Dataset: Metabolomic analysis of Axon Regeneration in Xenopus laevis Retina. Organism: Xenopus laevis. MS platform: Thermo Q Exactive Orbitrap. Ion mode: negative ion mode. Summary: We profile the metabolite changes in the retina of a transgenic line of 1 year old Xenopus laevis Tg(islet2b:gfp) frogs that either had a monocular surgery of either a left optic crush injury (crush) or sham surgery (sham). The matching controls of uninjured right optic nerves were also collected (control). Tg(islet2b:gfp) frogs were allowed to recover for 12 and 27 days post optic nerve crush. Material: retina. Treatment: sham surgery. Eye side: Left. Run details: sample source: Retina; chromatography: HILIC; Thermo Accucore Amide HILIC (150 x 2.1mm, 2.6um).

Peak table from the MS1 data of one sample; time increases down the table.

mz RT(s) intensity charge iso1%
245.9473 155 1.7e3 - -
166.0038 155 1.7e3 - -
212.9787 157 4.1e4 1 5
257.8192 157 4.1e4 - -
255.8221 157 4.0e4 - -
193.8150 157 3.0e4 - -
180.8989 157 2.1e4 - -
186.0013 157 1.6e4 - -
259.8163 157 1.4e4 - -
78.9176 157 1.0e4 - -
118.0135 157 8.6e3 - -
168.9885 157 8.4e3 - -
173.0843 157 6.1e3 - -
159.9935 157 5.3e3 - -
197.8892 157 4.8e3 - -
155.9696 157 3.9e3 - -
265.8511 157 3.1e3 - -
217.8652 157 3.1e3 - -
104.9527 157 3.0e3 - -
115.0025 157 2.8e3 - -
172.0829 157 2.5e3 - -
267.8481 157 2.3e3 - -
221.8521 157 1.9e3 - -
301.7693 157 1.9e3 - -
299.7718 157 1.9e3 - -
89.0231 157 1.9e3 - -
238.8580 157 1.7e3 - -
264.1355 157 1.5e3 - -
149.0098 157 1.4e3 - -
190.9278 159 3.7e4 1 3
107.9926 159 2.9e4 - -
144.9908 159 1.2e4 - -
207.9181 159 4.1e3 - -
249.9420 159 3.2e3 - -
256.8219 159 2.8e3 - -
186.8634 159 1.9e3 - -
267.9529 159 1.6e3 - -
178.9766 160 7.5e3 - -
87.7148 161 1.4e3 - -
180.9723 162 3.7e4 - -
421.2269 162 3.5e4 1 23
248.9604 162 3.2e4 - -
181.0360 162 2.4e4 - -
171.0071 162 1.8e4 - -
316.9480 162 1.7e4 - -
129.9747 162 1.6e4 - -
264.9346 162 9.0e3 - -
146.9650 162 6.9e3 - -
271.0063 162 6.2e3 - -
332.9221 162 5.5e3 - -
311.1689 162 4.8e3 - -
170.9434 162 4.6e3 - -
232.9294 162 3.9e3 - -
172.0911 162 3.1e3 - -
145.9408 162 2.7e3 - -
258.8189 162 2.7e3 - -
520.9102 162 2.6e3 - -
289.0680 162 2.5e3 - -
234.9274 162 2.2e3 - -
218.9923 162 2.0e3 - -
400.9095 162 2.0e3 - -
192.9892 162 1.7e3 - -
279.0390 162 1.7e3 - -
139.0009 163 1.3e4 - -
384.9356 163 6.4e3 - -
362.9699 163 2.4e3 - -
993.3212 163 1.4e3 - -
87.7090 164 2.0e3 - -
594.3221 164 1.7e3 - -
789.3800 164 1.6e3 - -
187.8604 165 3.7e4 - -
137.0081 165 3.4e4 - -
128.9585 165 2.6e4 - -
189.8574 165 2.5e4 - -
189.9309 165 1.6e4 - -
68.9944 165 1.5e4 - -
93.0066 165 1.3e4 - -
146.9376 165 1.2e4 - -
136.8609 165 9.0e3 - -
231.9314 165 9.0e3 - -
235.9259 165 8.3e3 - -
164.0040 165 8.0e3 - -
179.9020 165 7.4e3 - -
182.8960 165 6.3e3 - -
173.0042 165 5.8e3 - -
173.0842 165 5.1e3 - -
126.8799 165 3.9e3 - -
203.8439 165 3.4e3 - -
188.9325 165 3.1e3 - -
218.1030 165 2.8e3 - -
198.0263 165 1.9e3 - -
408.1791 165 1.7e3 - -
199.8863 165 1.6e3 - -
181.8368 165 1.4e3 - -
112.9816 168 3.0e3 - -
178.9766 169 8.4e3 - -
345.1835 169 2.0e3 - -
244.9853 171 2.9e4 - -
128.9585 171 2.7e4 - -
68.9944 171 1.7e4 - -
